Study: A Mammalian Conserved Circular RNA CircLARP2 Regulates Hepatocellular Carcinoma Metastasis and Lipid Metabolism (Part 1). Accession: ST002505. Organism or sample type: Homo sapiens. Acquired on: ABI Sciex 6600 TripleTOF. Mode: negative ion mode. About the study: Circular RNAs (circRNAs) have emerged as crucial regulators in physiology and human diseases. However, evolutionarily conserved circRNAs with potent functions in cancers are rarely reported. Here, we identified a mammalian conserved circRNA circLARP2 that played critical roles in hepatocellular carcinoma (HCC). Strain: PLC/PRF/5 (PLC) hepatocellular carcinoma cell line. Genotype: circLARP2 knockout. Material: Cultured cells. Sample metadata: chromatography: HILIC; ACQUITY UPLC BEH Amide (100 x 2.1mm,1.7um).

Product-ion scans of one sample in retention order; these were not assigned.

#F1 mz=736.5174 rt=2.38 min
pk 257.228 113,
pk 301.221 765,
pk 302.226 90,
pk 303.231 621,
pk 436.280 113,
pk 662.440 68,
pk 662.469 90,
pk 720.493 1000,
pk 721.496 90,
pk 736.520 763

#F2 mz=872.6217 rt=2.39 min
pk 87.012 144,
pk 141.020 87,
pk 281.256 87,
pk 770.569 1000,
pk 771.603 108,
pk 784.573 133,
pk 798.607 583,
pk 844.590 87,
pk 858.511 225,
pk 859.507 180

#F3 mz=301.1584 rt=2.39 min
pk 41.997 85,
pk 74.025 1000,
pk 111.058 85,
pk 135.027 85,
pk 154.163 213,
pk 166.159 85,
pk 211.184 128,
pk 223.185 779,
pk 255.163 85,
pk 267.168 85

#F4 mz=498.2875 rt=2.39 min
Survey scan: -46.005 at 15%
pk 74.027 667,
pk 154.158 667,
pk 166.153 333,
pk 192.048 333,
pk 211.184 667,
pk 223.179 1000,
pk 255.157 333,
pk 301.219 1000,
pk 454.217 333,
pk 496.706 333

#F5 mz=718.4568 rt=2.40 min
pk 253.219 658,
pk 254.208 66,
pk 254.224 202,
pk 255.231 428,
pk 256.231 110,
pk 281.251 400,
pk 282.256 66,
pk 327.229 66,
pk 700.516 1000,
pk 701.520 110

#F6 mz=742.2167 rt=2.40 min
pk 168.041 45,
pk 253.217 785,
pk 255.235 129,
pk 279.231 379,
pk 281.249 1000,
pk 303.224 403,
pk 436.274 36,
pk 478.297 104,
pk 722.509 828,
pk 723.529 164

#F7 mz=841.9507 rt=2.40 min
pk 279.238 22,
pk 281.247 341,
pk 282.254 26,
pk 506.313 28,
pk 506.329 22,
pk 767.526 62,
pk 768.554 367,
pk 770.562 1000,
pk 771.565 115

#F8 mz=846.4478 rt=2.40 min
pk 61.989 39,
pk 87.011 161,
pk 281.247 102,
pk 282.256 49,
pk 767.530 49,
pk 768.554 264,
pk 770.566 234,
pk 771.569 142,
pk 772.572 1000,
pk 842.566 56

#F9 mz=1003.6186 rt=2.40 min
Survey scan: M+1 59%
pk 282.244 97,
pk 744.550 97,
pk 746.507 181,
pk 768.562 122,
pk 770.558 164,
pk 771.557 138,
pk 771.584 159,
pk 772.564 1000,
pk 846.580 377,
pk 846.633 305

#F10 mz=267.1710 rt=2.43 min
pk 59.016 1000,
pk 61.989 200,
pk 71.053 200,
pk 185.157 400

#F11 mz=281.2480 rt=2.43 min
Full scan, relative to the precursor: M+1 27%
pk 80.962 109,
pk 92.026 109,
pk 135.033 1000,
pk 199.171 218,
pk 249.064 109

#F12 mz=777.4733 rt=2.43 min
pk 253.217 190,
pk 327.237 74,
pk 328.234 99,
pk 329.248 76,
pk 702.533 503,
pk 703.554 1000,
pk 704.527 108,
pk 716.531 93,
pk 717.528 91,
pk 750.536 102

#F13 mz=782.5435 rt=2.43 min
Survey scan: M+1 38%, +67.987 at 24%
pk 253.215 100,
pk 267.230 134,
pk 700.490 134,
pk 700.520 259,
pk 702.522 134,
pk 703.546 1000,
pk 730.550 466,
pk 730.569 229,
pk 777.548 418,
pk 777.576 375

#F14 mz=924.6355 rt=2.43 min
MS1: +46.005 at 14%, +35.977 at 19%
pk 147.047 170,
pk 165.054 1000,
pk 700.490 114,
pk 700.523 227,
pk 703.509 114,
pk 730.531 443,
pk 744.562 227,
pk 782.505 170,
pk 782.536 170,
pk 782.568 227

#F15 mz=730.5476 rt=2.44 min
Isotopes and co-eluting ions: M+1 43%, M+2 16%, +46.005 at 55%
pk 241.210 52,
pk 253.217 262,
pk 255.228 179,
pk 267.230 171,
pk 281.249 196,
pk 480.302 37,
pk 716.527 1000,
pk 717.513 51,
pk 730.545 566

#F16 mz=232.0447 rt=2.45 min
pk 118.037 1000,
pk 119.036 1000,
pk 161.044 1000,
pk 162.037 500,
pk 189.041 1000

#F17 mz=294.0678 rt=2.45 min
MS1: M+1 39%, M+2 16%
pk 61.984 333,
pk 124.052 1000

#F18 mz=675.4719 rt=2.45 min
pk 227.197 399,
pk 228.207 51,
pk 253.214 712,
pk 254.215 51,
pk 254.230 51,
pk 255.228 51,
pk 281.246 76,
pk 282.254 51,
pk 672.492 1000,
pk 673.487 127

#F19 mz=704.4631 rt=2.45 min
pk 78.959 131,
pk 227.200 218,
pk 241.221 510,
pk 253.217 430,
pk 254.219 218,
pk 255.231 904,
pk 267.230 131,
pk 269.246 131,
pk 687.464 218,
pk 702.536 1000

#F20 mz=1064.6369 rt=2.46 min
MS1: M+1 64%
pk 192.053 119,
pk 253.221 94,
pk 333.091 155,
pk 702.540 1000,
pk 703.516 103,
pk 716.516 139,
pk 776.506 136,
pk 776.561 228,
pk 776.604 75,
pk 1064.632 193

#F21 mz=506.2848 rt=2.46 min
pk 78.957 29,
pk 124.052 29,
pk 152.991 29,
pk 152.998 29,
pk 168.039 29,
pk 224.059 29,
pk 253.221 44,
pk 281.244 1000,
pk 282.251 44,
pk 309.275 44

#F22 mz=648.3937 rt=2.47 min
pk 128.049 500,
pk 130.065 500,
pk 158.066 500,
pk 185.124 1000,
pk 187.095 1000,
pk 227.202 1000,
pk 254.210 500,
pk 255.233 1000,
pk 281.249 500,
pk 366.128 1000

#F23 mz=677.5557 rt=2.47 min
pk 227.204 1000,
pk 228.211 800,
pk 241.214 400,
pk 242.224 400,
pk 255.217 400,
pk 648.375 800,
pk 648.400 400,
pk 648.475 600,
pk 648.500 400,
pk 677.559 400

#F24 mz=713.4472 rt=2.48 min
pk 253.217 1000,
pk 255.228 97,
pk 267.233 64,
pk 277.222 103,
pk 279.238 281,
pk 280.237 94,
pk 281.247 436,
pk 450.267 38,
pk 478.294 64,
pk 663.468 38

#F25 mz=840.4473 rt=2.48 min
pk 61.989 57,
pk 253.223 249,
pk 255.237 86,
pk 279.231 86,
pk 281.249 143,
pk 713.495 270,
pk 714.509 1000,
pk 742.508 86,
pk 766.522 490,
pk 840.438 143

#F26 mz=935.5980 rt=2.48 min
pk 204.069 1000,
pk 713.536 400,
pk 714.490 400,
pk 714.512 400,
pk 716.519 600,
pk 742.535 600,
pk 766.538 1000,
pk 766.581 600,
pk 840.569 600,
pk 935.589 1000

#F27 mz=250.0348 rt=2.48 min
pk 61.988 1000,
pk 61.994 500,
pk 103.055 500,
pk 132.007 500,
pk 165.054 500

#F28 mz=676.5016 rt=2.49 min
pk 78.959 33,
pk 199.171 98,
pk 213.192 65,
pk 227.200 1000,
pk 228.213 65,
pk 241.214 286,
pk 255.231 98,
pk 452.279 98,
pk 662.469 403,
pk 663.497 65

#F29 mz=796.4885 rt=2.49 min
pk 227.204 309,
pk 255.235 515,
pk 281.251 68,
pk 690.503 1000,
pk 691.504 125,
pk 714.501 261,
pk 744.550 533,
pk 744.593 67,
pk 746.568 271,
pk 796.497 161

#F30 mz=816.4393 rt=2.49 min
pk 253.217 42,
pk 279.228 56,
pk 281.240 37,
pk 714.501 36,
pk 742.539 1000,
pk 743.550 63,
pk 744.539 24,
pk 816.444 69

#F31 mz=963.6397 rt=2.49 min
pk 204.061 44,
pk 279.235 44,
pk 281.249 58,
pk 742.535 1000,
pk 743.539 73,
pk 816.436 44,
pk 816.512 58,
pk 816.552 106,
pk 817.569 44,
pk 963.634 112

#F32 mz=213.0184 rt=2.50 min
pk 59.015 1000,
pk 116.047 500,
pk 158.059 500

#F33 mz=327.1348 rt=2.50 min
pk 165.047 1000,
pk 281.152 1000

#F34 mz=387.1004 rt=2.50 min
pk 59.016 1000,
pk 139.042 333,
pk 224.183 667,
pk 237.071 333,
pk 255.105 333,
pk 281.058 333

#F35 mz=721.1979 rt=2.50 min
pk 192.050 68,
pk 227.195 54,
pk 253.219 562,
pk 255.229 81,
pk 281.244 68,
pk 452.267 135,
pk 686.307 41,
pk 688.488 1000,
pk 689.503 68,
pk 721.191 54

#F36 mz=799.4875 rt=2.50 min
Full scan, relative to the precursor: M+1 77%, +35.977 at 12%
pk 61.990 127,
pk 253.214 127,
pk 281.237 85,
pk 688.492 476,
pk 688.529 210,
pk 714.490 170,
pk 717.517 170,
pk 721.214 85,
pk 721.470 85,
pk 799.490 1000

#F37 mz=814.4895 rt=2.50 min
pk 688.488 187,
pk 688.533 125,
pk 715.504 125,
pk 716.527 187,
pk 717.517 125,
pk 740.522 406,
pk 740.557 250,
pk 799.485 1000,
pk 799.513 467,
pk 800.479 187

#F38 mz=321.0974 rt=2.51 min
pk 59.018 1000,
pk 119.031 500,
pk 199.177 500

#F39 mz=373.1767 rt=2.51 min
pk 59.007 500,
pk 59.014 1000,
pk 241.064 500,
pk 241.081 1000

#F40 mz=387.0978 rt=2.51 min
pk 59.013 1000,
pk 61.987 667,
pk 169.093 333,
pk 223.176 333,
pk 255.112 1000,
pk 281.067 333

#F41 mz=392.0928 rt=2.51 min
pk 61.988 333,
pk 74.006 1000,
pk 75.007 333,
pk 165.054 333,
pk 192.036 333,
pk 192.061 333,
pk 193.044 333

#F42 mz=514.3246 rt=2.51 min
pk 61.990 1000,
pk 192.044 1000,
pk 193.046 333,
pk 229.135 333

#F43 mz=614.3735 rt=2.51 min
pk 255.228 1000,
pk 281.251 214,
pk 480.290 283,
pk 480.315 604,
pk 481.301 71,
pk 614.374 214

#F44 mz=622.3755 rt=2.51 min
pk 187.097 250,
pk 255.215 250,
pk 255.233 250,
pk 281.244 250,
pk 287.142 500,
pk 329.240 250,
pk 365.099 250,
pk 480.324 500,
pk 614.391 500,
pk 622.382 1000

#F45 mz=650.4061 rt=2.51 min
pk 78.956 1000,
pk 192.044 1000,
pk 287.133 1000,
pk 622.351 1000,
pk 622.389 1000

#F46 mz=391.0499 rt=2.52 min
pk 59.015 49,
pk 74.008 446,
pk 158.057 25,
pk 171.065 74,
pk 174.051 49,
pk 192.049 1000,
pk 250.011 25,
pk 289.108 25,
pk 355.045 25

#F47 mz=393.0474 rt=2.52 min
pk 59.014 135,
pk 61.990 67,
pk 74.005 202,
pk 171.059 67,
pk 192.049 1000,
pk 193.050 67,
pk 194.039 135,
pk 289.098 135

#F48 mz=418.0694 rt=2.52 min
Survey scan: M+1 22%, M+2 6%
pk 61.988 191,
pk 71.992 20,
pk 74.006 439,
pk 158.064 20,
pk 171.058 41,
pk 192.049 1000,
pk 193.042 20,
pk 193.056 31,
pk 277.021 41,
pk 289.105 51

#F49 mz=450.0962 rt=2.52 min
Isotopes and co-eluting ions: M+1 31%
pk 61.987 129,
pk 74.010 129,
pk 115.996 86,
pk 117.962 303,
pk 149.064 86,
pk 169.095 129,
pk 192.047 1000,
pk 193.052 86,
pk 253.221 86,
pk 287.135 129

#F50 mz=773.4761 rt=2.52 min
pk 192.049 260,
pk 253.217 949,
pk 254.219 260,
pk 255.233 208,
pk 281.242 156,
pk 289.086 156,
pk 548.105 208,
pk 689.155 368,
pk 689.480 1000,
pk 773.478 888

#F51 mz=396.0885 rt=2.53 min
pk 61.989 1000,
pk 74.006 47,
pk 192.053 141,
pk 273.933 47

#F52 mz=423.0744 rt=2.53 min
pk 59.017 500,
pk 61.992 500,
pk 90.932 500,
pk 156.032 1000,
pk 169.099 500,
pk 255.105 500,
pk 281.053 500,
pk 287.145 1000,
pk 377.033 500

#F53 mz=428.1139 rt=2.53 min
pk 61.987 1000,
pk 74.019 250,
pk 98.026 250,
pk 169.097 500,
pk 255.105 250,
pk 287.126 500,
pk 291.084 250

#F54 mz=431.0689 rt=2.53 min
pk 59.014 600,
pk 61.988 200,
pk 74.009 600,
pk 114.917 200,
pk 153.007 400,
pk 171.063 200,
pk 174.048 200,
pk 192.034 200,
pk 192.053 1000,
pk 204.065 200

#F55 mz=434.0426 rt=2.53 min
pk 61.990 488,
pk 74.004 326,
pk 116.908 326,
pk 117.033 163,
pk 192.053 1000,
pk 193.044 163,
pk 209.966 163,
pk 289.098 163

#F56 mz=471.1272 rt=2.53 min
pk 137.029 200,
pk 165.063 200,
pk 192.049 1000

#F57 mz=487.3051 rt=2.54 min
pk 192.044 1000,
pk 193.050 500

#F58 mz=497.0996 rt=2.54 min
pk 74.008 667,
pk 192.055 1000,
pk 339.132 333,
pk 355.063 333

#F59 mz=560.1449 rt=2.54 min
pk 74.008 200,
pk 170.995 200,
pk 171.061 200,
pk 192.049 800,
pk 253.210 1000,
pk 283.243 200,
pk 289.091 200,
pk 327.226 400,
pk 478.290 800,
pk 478.306 400

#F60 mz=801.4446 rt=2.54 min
pk 61.987 500,
pk 193.044 500,
pk 281.244 1000,
pk 303.224 500,
pk 716.493 500,
pk 716.530 1000,
pk 727.555 1000,
pk 728.556 1000,
pk 744.542 500

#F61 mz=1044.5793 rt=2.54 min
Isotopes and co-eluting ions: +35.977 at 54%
pk 192.042 120,
pk 281.242 239,
pk 716.523 239,
pk 716.534 120,
pk 727.536 120,
pk 801.397 120,
pk 801.500 1000,
pk 801.540 239,
pk 802.447 120,
pk 802.503 239

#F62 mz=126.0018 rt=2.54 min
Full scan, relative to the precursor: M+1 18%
pk 41.997 500,
pk 56.987 1000,
pk 57.972 500

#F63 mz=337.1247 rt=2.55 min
pk 59.010 164,
pk 59.019 164,
pk 61.989 164,
pk 71.992 164,
pk 74.005 820,
pk 99.054 164,
pk 129.051 164,
pk 137.073 164,
pk 171.059 1000,
pk 223.174 164

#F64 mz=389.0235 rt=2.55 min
pk 59.012 1000,
pk 116.907 200,
pk 146.059 200,
pk 174.050 200,
pk 174.064 200,
pk 255.109 400

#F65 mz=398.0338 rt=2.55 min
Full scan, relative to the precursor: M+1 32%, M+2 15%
pk 61.985 137,
pk 74.005 46,
pk 79.965 46,
pk 352.035 1000

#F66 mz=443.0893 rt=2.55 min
pk 61.984 25,
pk 71.994 25,
pk 74.009 513,
pk 117.036 25,
pk 171.056 75,
pk 192.053 1000,
pk 193.053 50,
pk 277.030 99,
pk 289.108 50,
pk 397.025 99

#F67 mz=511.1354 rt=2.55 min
pk 74.005 97,
pk 171.059 64,
pk 192.045 1000,
pk 193.048 32,
pk 255.112 32,
pk 289.088 64,
pk 289.103 64,
pk 451.340 64

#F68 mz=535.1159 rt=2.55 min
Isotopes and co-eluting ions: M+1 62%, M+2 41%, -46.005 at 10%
pk 74.005 151,
pk 74.010 76,
pk 107.048 76,
pk 174.057 76,
pk 179.031 76,
pk 192.045 1000,
pk 201.020 151,
pk 282.244 151,
pk 289.086 76,
pk 311.069 76

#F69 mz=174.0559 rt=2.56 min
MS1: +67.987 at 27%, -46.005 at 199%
pk 114.936 1000,
pk 137.943 1000

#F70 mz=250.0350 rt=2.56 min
pk 61.991 1000,
pk 103.057 331,
pk 116.990 165,
pk 135.030 165,
pk 147.037 165,
pk 147.052 165,
pk 178.060 165,
pk 179.048 165,
pk 232.039 165,
pk 235.114 165

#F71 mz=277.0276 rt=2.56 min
pk 61.988 500,
pk 165.050 500,
pk 250.143 1000

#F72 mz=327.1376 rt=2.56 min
pk 57.032 500,
pk 61.993 1000,
pk 73.033 500,
pk 74.023 500,
pk 143.051 500,
pk 165.054 1000,
pk 249.150 500

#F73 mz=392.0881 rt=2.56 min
pk 61.990 208,
pk 71.993 208,
pk 74.005 313,
pk 75.003 104,
pk 128.016 104,
pk 165.052 104,
pk 192.051 417,
pk 193.055 1000,
pk 229.142 208

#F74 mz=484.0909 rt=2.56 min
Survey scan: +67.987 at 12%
pk 59.012 85,
pk 61.988 85,
pk 74.005 85,
pk 127.947 85,
pk 128.009 1000,
pk 192.044 427,
pk 193.050 171,
pk 289.117 85,
pk 343.038 85

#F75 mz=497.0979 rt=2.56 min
pk 74.005 400,
pk 128.012 600,
pk 171.059 200,
pk 192.047 1000,
pk 289.098 200,
pk 333.083 200

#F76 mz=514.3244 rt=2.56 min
pk 61.987 1000,
pk 74.005 333,
pk 192.046 1000,
pk 193.050 667,
pk 301.118 333

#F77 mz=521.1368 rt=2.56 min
pk 74.005 220,
pk 171.058 110,
pk 174.061 110,
pk 192.047 1000,
pk 289.096 220,
pk 289.110 220,
pk 380.100 110,
pk 436.286 220

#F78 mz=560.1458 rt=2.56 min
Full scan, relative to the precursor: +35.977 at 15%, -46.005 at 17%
pk 59.014 135,
pk 74.005 135,
pk 146.960 135,
pk 165.049 135,
pk 171.058 270,
pk 171.067 135,
pk 192.053 1000,
pk 204.069 270,
pk 226.045 270,
pk 419.101 270

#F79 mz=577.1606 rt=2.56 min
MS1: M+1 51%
pk 74.004 42,
pk 171.054 25,
pk 192.049 1000,
pk 289.096 88,
pk 333.096 25

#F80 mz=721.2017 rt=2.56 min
pk 74.008 54,
pk 192.047 1000,
pk 287.142 109,
pk 289.091 109,
pk 355.063 109,
pk 365.123 109,
pk 387.096 163,
pk 389.061 109,
pk 389.078 109,
pk 721.198 571

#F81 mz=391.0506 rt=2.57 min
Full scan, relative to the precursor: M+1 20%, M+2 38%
pk 59.013 36,
pk 74.005 463,
pk 171.063 54,
pk 192.047 1000,
pk 250.005 36,
pk 289.098 36

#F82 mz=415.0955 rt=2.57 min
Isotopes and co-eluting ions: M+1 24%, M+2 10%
pk 74.006 394,
pk 171.069 58,
pk 174.051 29,
pk 192.047 1000,
pk 193.048 29

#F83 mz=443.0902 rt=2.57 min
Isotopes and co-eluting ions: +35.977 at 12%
pk 59.011 58,
pk 71.988 58,
pk 74.008 288,
pk 171.058 288,
pk 174.053 58,
pk 192.046 1000,
pk 193.050 58,
pk 289.103 115,
pk 337.287 58,
pk 397.020 58

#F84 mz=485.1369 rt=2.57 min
pk 74.006 400,
pk 128.009 400,
pk 128.020 400,
pk 129.011 400,
pk 192.046 1000,
pk 193.046 400,
pk 194.041 200

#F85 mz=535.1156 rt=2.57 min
pk 171.058 174,
pk 174.050 174,
pk 179.034 349,
pk 192.053 1000,
pk 193.055 523,
pk 201.014 697,
pk 255.100 174,
pk 281.242 174,
pk 282.246 174,
pk 289.093 174

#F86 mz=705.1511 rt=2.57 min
pk 192.047 1000,
pk 254.215 101,
pk 289.093 198,
pk 333.091 101,
pk 548.111 251,
pk 548.138 300,
pk 688.532 101,
pk 689.185 375,
pk 689.502 168,
pk 689.554 134

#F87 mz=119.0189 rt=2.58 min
pk 59.014 1000

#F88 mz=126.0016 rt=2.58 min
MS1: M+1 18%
pk 41.996 333,
pk 56.982 1000,
pk 57.975 1000,
pk 59.016 1000

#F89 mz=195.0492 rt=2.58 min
pk 59.013 1000,
pk 59.019 474,
pk 73.022 158,
pk 73.986 158,
pk 76.007 158,
pk 107.032 316,
pk 134.047 316,
pk 159.894 158

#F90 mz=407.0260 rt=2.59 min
pk 59.013 183,
pk 61.986 183,
pk 74.008 366,
pk 163.038 183,
pk 171.067 183,
pk 175.011 91,
pk 192.049 1000,
pk 215.009 183

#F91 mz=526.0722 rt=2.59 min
pk 74.009 150,
pk 170.995 75,
pk 192.051 1000,
pk 227.197 75,
pk 289.100 75,
pk 329.240 75,
pk 372.181 75,
pk 385.022 75

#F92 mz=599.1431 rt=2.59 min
pk 74.003 102,
pk 111.020 102,
pk 192.051 1000,
pk 200.060 102,
pk 243.057 102,
pk 257.032 102,
pk 289.100 204,
pk 398.079 658,
pk 458.085 204,
pk 467.097 204

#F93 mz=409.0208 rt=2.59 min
pk 72.996 35,
pk 74.006 35,
pk 76.000 35,
pk 82.030 69,
pk 110.021 69,
pk 111.018 69,
pk 147.045 104,
pk 165.054 1000,
pk 241.068 69,
pk 243.064 69

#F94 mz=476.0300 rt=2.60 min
pk 61.990 77,
pk 74.004 58,
pk 171.067 77,
pk 174.053 39,
pk 192.051 1000,
pk 193.055 39,
pk 277.021 39,
pk 289.086 58,
pk 289.100 39

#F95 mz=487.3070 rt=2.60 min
pk 42.000 250,
pk 110.024 250,
pk 111.014 250,
pk 153.031 250,
pk 192.040 250,
pk 192.051 500,
pk 192.063 250,
pk 194.045 500,
pk 200.058 500,
pk 243.060 1000

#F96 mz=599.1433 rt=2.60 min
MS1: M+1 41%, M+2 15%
pk 74.003 96,
pk 192.051 664,
pk 200.054 192,
pk 243.060 288,
pk 257.039 192,
pk 303.224 192,
pk 326.061 192,
pk 398.070 1000,
pk 467.094 192,
pk 599.138 192

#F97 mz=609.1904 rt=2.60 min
pk 156.030 194,
pk 169.095 97,
pk 192.043 97,
pk 194.041 97,
pk 243.051 97,
pk 287.140 1000,
pk 365.112 194,
pk 398.090 194,
pk 535.317 194,
pk 599.144 194

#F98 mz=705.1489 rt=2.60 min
pk 61.985 269,
pk 74.006 135,
pk 192.047 1000,
pk 253.207 135,
pk 287.135 269,
pk 289.098 539,
pk 333.083 135,
pk 365.118 135,
pk 461.022 135,
pk 564.095 269

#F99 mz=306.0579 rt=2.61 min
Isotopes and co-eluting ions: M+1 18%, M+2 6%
pk 61.988 1000

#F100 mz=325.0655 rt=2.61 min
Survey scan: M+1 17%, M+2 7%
pk 41.997 510,
pk 61.989 251,
pk 80.914 251,
pk 82.028 125,
pk 110.023 1000,
pk 111.018 719,
pk 122.025 125,
pk 140.037 251,
pk 152.030 188,
pk 200.057 188
